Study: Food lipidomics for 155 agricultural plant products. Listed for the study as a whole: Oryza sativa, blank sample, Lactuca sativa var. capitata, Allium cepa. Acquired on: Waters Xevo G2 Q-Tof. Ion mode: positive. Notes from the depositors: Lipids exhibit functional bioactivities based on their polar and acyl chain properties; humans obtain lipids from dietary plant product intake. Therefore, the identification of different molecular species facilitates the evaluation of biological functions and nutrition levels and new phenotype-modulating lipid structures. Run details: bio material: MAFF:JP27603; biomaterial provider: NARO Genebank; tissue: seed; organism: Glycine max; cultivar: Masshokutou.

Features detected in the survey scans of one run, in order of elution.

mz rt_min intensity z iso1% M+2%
963.7558 5.54 1.4e3 1 60 -
171.1023 5.54 9.9e2 - - -
213.1122 5.54 9.7e2 - - -
151.0975 5.54 8.5e2 - - -
371.3118 5.54 7.4e2 - - -
759.5630 5.54 6.7e2 - - -
195.1233 5.54 6.7e2 - - -
964.7883 5.54 5.9e2 - - -
940.7403 5.56 2.0e3 - - -
874.7151 5.56 1.7e3 - - -
883.7074 5.56 1.4e3 - - -
919.7251 5.56 1.3e3 - - -
867.7150 5.56 7.2e2 - - -
883.6984 5.59 2.0e3 1 61 40
963.7066 5.59 8.4e2 - - -
854.6483 5.59 7.7e2 - - -
886.7302 5.59 7.0e2 - - -
914.7122 5.59 6.8e2 - - -
197.1181 5.59 5.8e2 - - -
1000.7965 5.59 5.8e2 - - -
953.7413 5.62 2.1e3 - - -
960.7651 5.62 1.5e3 - - -
907.6853 5.62 1.1e3 - - -
935.7515 5.62 7.5e2 - - -
934.6967 5.66 1.4e3 - - -
956.7680 5.66 1.2e3 - - -
129.1007 5.66 1.2e3 - - -
897.7536 5.66 1.1e3 - - -
399.3460 5.66 8.9e2 - - -
911.7321 5.69 2.2e3 - - -
876.7271 5.69 2.1e3 - - -
891.7093 5.69 2.0e3 1 66 -
966.7065 5.69 1.7e3 - - -
963.7211 5.69 1.2e3 - - -
714.5129 5.69 1.2e3 - - -
1012.7572 5.69 1.0e3 1 77 -
690.5108 5.69 8.5e2 - - -
889.7335 5.69 8.4e2 - - -
193.1449 5.69 8.1e2 - - -
1039.7571 5.69 7.4e2 - - -
195.1294 5.69 7.2e2 - - -
914.7446 5.73 1.6e3 1 75 -
955.7776 5.73 1.4e3 - - -
928.6210 5.73 7.9e2 - - -
905.6504 5.73 7.1e2 - - -
905.6846 5.76 2.1e3 - - -
898.7719 5.76 1.9e3 - - -
858.6450 5.76 1.3e3 - - -
1042.8179 5.76 1.1e3 - - -
878.7191 5.76 8.5e2 - - -
1056.8355 5.76 7.3e2 - - -
129.1056 5.79 8.9e2 - - -
716.5200 5.79 6.5e2 - - -
195.1205 5.82 7.1e2 - - -
933.7862 5.86 2.2e3 - - -
952.7501 5.86 1.7e3 - - -
873.6430 5.86 1.4e3 - - -
877.7264 5.86 9.3e2 - - -
859.6147 5.86 9.3e2 - - -
309.2287 5.86 7.1e2 - - -
917.7050 5.86 6.9e2 - - -
984.7598 5.86 5.6e2 - - -
952.7296 5.89 2.2e3 - - -
938.7286 5.89 1.5e3 1 48 -
190.9594 5.89 1.4e3 - - -
1002.7603 5.89 1.1e3 - - -
1058.8713 5.89 6.0e2 - - -
957.7821 5.93 2.3e3 - - -
872.6178 5.93 2.0e3 - - -
169.0840 5.93 1.4e3 - - -
1012.7971 5.93 9.0e2 - - -
111.0803 5.93 7.8e2 - - -
741.6163 5.93 6.3e2 - - -
1044.8399 5.96 1.9e3 - - -
936.7468 5.96 1.9e3 - - -
1016.7969 5.96 9.1e2 1 55 -
130.1591 5.96 7.8e2 - - -
714.5037 5.99 2.1e3 - - -
940.7365 5.99 1.7e3 - - -
936.7222 5.99 1.2e3 - - -
962.7890 6.03 1.2e3 - - -
251.1912 6.03 1.2e3 - - -
882.7318 6.03 1.1e3 - - -
958.7833 6.03 7.8e2 - - -
205.0873 6.03 7.4e2 - - -
962.8042 6.06 1.4e3 - - -
783.5772 6.06 1.0e3 - - -
251.1773 6.06 7.7e2 - - -
444.3980 6.06 7.1e2 - - -
924.7358 6.10 1.6e3 - - -
941.7270 6.10 1.3e3 - - -
956.7386 6.10 1.2e3 - - -
883.7054 6.10 9.5e2 - - -
890.7266 6.10 7.7e2 - - -
922.7218 6.10 6.9e2 - - -
153.0922 6.10 6.5e2 - - -
157.0885 6.10 5.8e2 - - -
957.7666 6.13 2.0e3 - - -
724.6133 6.13 1.5e3 - - -
185.1144 6.13 1.2e3 - - -
